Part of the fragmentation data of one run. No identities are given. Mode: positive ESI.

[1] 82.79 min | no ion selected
strong (>30%): 522.10 580.50 592.30 604.15 604.45 604.85 633.40 747.60 788.10 920.10

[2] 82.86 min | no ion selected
strong (>30%): 452.20 480.35 523.40 592.50 592.80 595.40 604.20 605.80 968.40 1044.40

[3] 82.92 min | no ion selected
strong (>30%): 404.80 423.50 592.55 592.90 599.50 604.20 604.40 970.20 1032.10 1143.10

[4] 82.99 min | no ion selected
strong (>30%): 472.70 486.40 530.70 593.80 598.80 604.30 604.65 687.50 1066.50 1073.70

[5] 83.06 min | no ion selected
strong (>30%): 480.60 508.10 574.80 580.30 593.10 603.60 604.73 605.00 927.10 1050.70

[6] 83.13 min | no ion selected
strong (>30%): 434.90 539.40 592.60 592.90 594.00 594.40 604.60 604.90 605.10 844.10

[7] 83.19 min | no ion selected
strong (>30%): 536.70 562.80 564.20 574.50 576.30 592.20 592.70 604.57 618.90 786.90

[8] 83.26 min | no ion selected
strong (>30%): 401.50 494.00 540.90 549.40 570.70 592.70 604.70 604.90 720.70 1082.60

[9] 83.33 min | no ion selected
strong (>30%): 573.40 593.40 604.60 604.90 606.70 636.10 672.40 682.70 707.00 1121.00

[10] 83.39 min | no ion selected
strong (>30%): 481.90 572.50 601.20 604.25 604.60 604.80 702.90 746.70 762.10 1048.60

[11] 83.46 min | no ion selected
strong (>30%): 424.70 506.50 564.40 585.20 590.80 592.60 604.60 604.97 876.10 995.80

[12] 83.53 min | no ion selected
strong (>30%): 538.40 592.30 592.80 604.15 604.60 604.90 605.30 605.80 969.10 1075.30

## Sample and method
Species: Mus musculus
MS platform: ABI Sciex 4000 QTrap
Preparation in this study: Bligh and Dyer lipid extraction from 50 µg cell protein with PC and PE internal standards; reversed-phase C18 ( Acquity BEH) LC on ABI Sciex 4000 QTrap with neutral loss, precursor ion scan and MRM.
This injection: method: reversed phase, PC detection; material: cultured mouse embryonic fibroblasts; chromatography: Reversed phase; Aquity BEH C18 (150 × 1.0 mm, 1.7 μm)
Dataset: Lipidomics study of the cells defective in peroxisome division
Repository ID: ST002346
